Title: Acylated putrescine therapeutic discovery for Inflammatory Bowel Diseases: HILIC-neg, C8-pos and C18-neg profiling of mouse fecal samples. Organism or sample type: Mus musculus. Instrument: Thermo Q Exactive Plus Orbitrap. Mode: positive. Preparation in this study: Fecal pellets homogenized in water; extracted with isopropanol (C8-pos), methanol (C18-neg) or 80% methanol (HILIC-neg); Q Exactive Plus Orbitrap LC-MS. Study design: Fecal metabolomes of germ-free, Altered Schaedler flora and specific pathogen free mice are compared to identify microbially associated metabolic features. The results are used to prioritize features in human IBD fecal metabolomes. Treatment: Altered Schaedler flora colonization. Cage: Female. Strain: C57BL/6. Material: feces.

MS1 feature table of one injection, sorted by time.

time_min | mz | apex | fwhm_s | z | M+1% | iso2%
6.56 | 615.120 | 2.8e5 | 6 | 3 | 115 | -
6.57 | 600.445 | 2.9e5 | 5 | 3 | 95 | -
6.57 | 428.351 | 3.9e5 | 4 | 1 | 34 | -
6.57 | 737.530 | 2.0e5 | 5 | - | - | -
6.58 | 971.753 | 7.5e5 | 3 | - | - | -
6.58 | 629.795 | 2.9e5 | 9 | - | - | -
6.58 | 722.855 | 2.5e5 | 4 | 3 | 75 | -
6.58 | 668.477 | 2.0e5 | 8 | 3 | 138 | -
6.58 | 922.748 | 5.9e5 | 5 | 1 | 66 | 21
6.58 | 653.801 | 3.2e5 | 5 | - | - | -
6.58 | 546.401 | 2.6e5 | 10 | 2 | 41 | -
6.59 | 599.447 | 1.9e5 | 4 | - | - | -
6.60 | 798.496 | 5.3e5 | 6 | - | - | -
6.60 | 281.248 | 3.1e5 | 4 | - | - | -
6.60 | 654.136 | 3.0e5 | 5 | - | - | -
6.60 | 707.845 | 2.6e5 | 6 | 3 | 101 | -
6.60 | 586.104 | 2.3e5 | 9 | - | - | -
6.60 | 397.383 | 8.9e5 | 5 | 1 | 38 | -
6.60 | 323.295 | 7.2e5 | 4 | 1 | 22 | -
6.60 | 263.237 | 2.7e5 | 5 | - | - | -
6.60 | 625.120 | 2.0e5 | 3 | - | - | -
6.60 | 340.321 | 5.4e5 | 4 | 1 | 30 | -
6.60 | 601.387 | 4.9e5 | 5 | 1 | 33 | -
6.60 | 778.632 | 3.1e5 | 12 | 1 | 79 | -
6.61 | 639.126 | 2.8e5 | 7 | 3 | 91 | -
6.61 | 624.785 | 2.5e5 | 8 | - | - | -
6.62 | 799.499 | 2.8e5 | 6 | - | - | -
6.62 | 585.769 | 2.2e5 | 6 | - | - | -
6.62 | 411.325 | 7.0e5 | 4 | - | - | -
6.62 | 409.312 | 2.9e5 | 15 | - | - | -
6.63 | 628.195 | 2.0e5 | 4 | 1 | 61 | 51
6.63 | 722.520 | 2.0e5 | 6 | - | - | -
6.64 | 450.358 | 9.1e5 | 9 | - | - | -
6.64 | 395.368 | 5.9e5 | 5 | - | - | -
6.64 | 477.369 | 3.6e5 | 8 | 1 | 35 | -
6.64 | 613.387 | 2.9e5 | 3 | 1 | 36 | -
6.64 | 609.775 | 2.2e5 | 3 | 3 | 94 | -
6.64 | 449.282 | 2.0e5 | 4 | 1 | 39 | -
6.64 | 433.308 | 3.7e5 | 3 | 1 | 29 | -
6.64 | 693.505 | 2.9e5 | 7 | - | - | -
6.64 | 396.371 | 2.6e5 | 4 | - | - | -
6.64 | 934.748 | 2.2e5 | 3 | - | - | -
6.64 | 412.329 | 2.2e5 | 4 | - | - | -
6.64 | 654.380 | 2.0e5 | 8 | - | - | -
6.65 | 810.496 | 3.4e5 | 4 | 1 | 50 | 16
6.65 | 595.100 | 2.0e5 | 6 | 3 | 116 | -
6.66 | 457.272 | 3.2e5 | 7 | - | - | -
6.66 | 678.494 | 2.6e5 | 7 | 3 | 120 | -
6.66 | 693.840 | 2.0e5 | 4 | - | - | -
6.67 | 693.169 | 2.7e5 | 7 | 1 | 40 | -
6.67 | 556.753 | 1.9e5 | 7 | - | - | -
6.68 | 429.373 | 8.3e5 | 5 | 1 | 37 | -
6.68 | 663.818 | 2.8e5 | 6 | 3 | 101 | -
6.69 | 425.339 | 9.6e5 | 4 | 1 | 31 | -
6.69 | 385.347 | 3.8e5 | 4 | 1 | 28 | -
6.69 | 527.402 | 2.6e5 | 9 | - | - | -
6.69 | 781.584 | 5.6e5 | 10 | 2 | 82 | -
6.69 | 664.487 | 2.3e5 | 4 | - | - | -
6.69 | 638.422 | 2.0e5 | 4 | - | - | -
6.70 | 635.136 | 2.2e5 | 7 | - | - | -
6.70 | 451.357 | 3.4e5 | 9 | - | - | -
6.71 | 527.067 | 2.9e5 | 10 | - | - | -
6.71 | 782.587 | 2.4e5 | 10 | - | - | -
6.71 | 350.342 | 9.4e5 | 4 | 1 | 26 | -
6.71 | 649.143 | 3.8e5 | 6 | 3 | 97 | -
6.72 | 634.801 | 3.3e5 | 9 | - | - | -
6.74 | 393.316 | 9.7e5 | 4 | 1 | 30 | -
6.75 | 580.435 | 6.4e5 | 4 | 1 | 42 | -
6.75 | 634.468 | 3.3e5 | 7 | - | - | -
6.75 | 450.431 | 7.8e5 | 4 | 1 | 32 | -
6.75 | 591.418 | 5.1e5 | 17 | 1 | 54 | -
6.75 | 620.126 | 2.9e5 | 8 | 3 | 73 | -
6.75 | 598.434 | 2.1e5 | 4 | - | - | -
6.77 | 619.792 | 3.1e5 | 8 | - | - | -
6.78 | 644.133 | 2.4e5 | 6 | - | - | -
6.78 | 741.867 | 2.1e5 | 6 | 1 | 40 | -
6.78 | 582.474 | 5.5e5 | 4 | 1 | 37 | -
6.78 | 605.116 | 3.0e5 | 7 | 3 | 93 | -
6.79 | 727.527 | 2.4e5 | 6 | 3 | 68 | -
6.80 | 624.446 | 5.3e5 | 4 | - | - | -
6.80 | 712.516 | 2.9e5 | 7 | 3 | 91 | -
6.81 | 629.123 | 2.8e5 | 5 | 3 | 81 | -
6.81 | 727.192 | 2.2e5 | 7 | - | - | -
6.81 | 697.841 | 3.0e5 | 7 | 1 | 39 | -
6.81 | 590.442 | 2.7e5 | 5 | 3 | 113 | -
6.81 | 854.632 | 2.4e5 | 6 | - | - | -
6.81 | 625.451 | 2.3e5 | 3 | - | - | -
6.81 | 643.798 | 1.9e5 | 7 | - | - | -
6.82 | 614.782 | 2.6e5 | 7 | - | - | -
6.82 | 833.120 | 2.3e5 | 9 | - | - | -
6.82 | 936.764 | 7.0e5 | 6 | 1 | 72 | -
6.82 | 675.416 | 1.9e5 | 4 | 1 | 42 | -
6.83 | 569.433 | 1.1e6 | 5 | 1 | 43 | 6
6.83 | 653.455 | 1.0e6 | 5 | 1 | 38 | -
6.83 | 425.342 | 8.5e5 | 4 | - | - | -
6.83 | 567.421 | 7.0e5 | 4 | - | - | -
6.83 | 608.489 | 4.9e5 | 5 | 1 | 47 | -
6.83 | 661.399 | 4.8e5 | 4 | 1 | 40 | -
6.83 | 667.416 | 4.6e5 | 5 | - | - | -
6.83 | 698.176 | 3.6e5 | 5 | 3 | 74 | -
